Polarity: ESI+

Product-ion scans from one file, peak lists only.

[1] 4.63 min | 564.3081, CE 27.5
{59.0606, 100}
{60.0558, 30}
{60.0809, 63}
{133.1012, 26}
{184.0734, 60}

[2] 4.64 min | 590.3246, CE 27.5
{88.0756, 13}
{88.1119, 100}
{102.1276, 8}

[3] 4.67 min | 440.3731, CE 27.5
{85.0283, 100}
{104.1069, 72}
{184.0732, 92}
{440.3725, 97}

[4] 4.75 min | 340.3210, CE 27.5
{85.0282, 100}
{281.2473, 89}
{340.3199, 34}

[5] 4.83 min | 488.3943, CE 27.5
{69.0064, 19}
{74.0963, 100}

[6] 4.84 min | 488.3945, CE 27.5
{68.9321, 24}
{74.0964, 100}
{488.3898, 28}

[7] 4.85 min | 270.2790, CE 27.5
{102.0913, 4}
{270.2787, 100}

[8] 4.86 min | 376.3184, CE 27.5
{376.3174, 100}

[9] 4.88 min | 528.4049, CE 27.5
{133.1011, 70}
{291.1945, 100}

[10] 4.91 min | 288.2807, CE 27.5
{106.0862, 47}
{270.2693, 100}

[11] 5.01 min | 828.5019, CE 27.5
{69.2648, 63}
{184.0730, 100}

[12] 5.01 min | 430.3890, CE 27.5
{60.0809, 100}
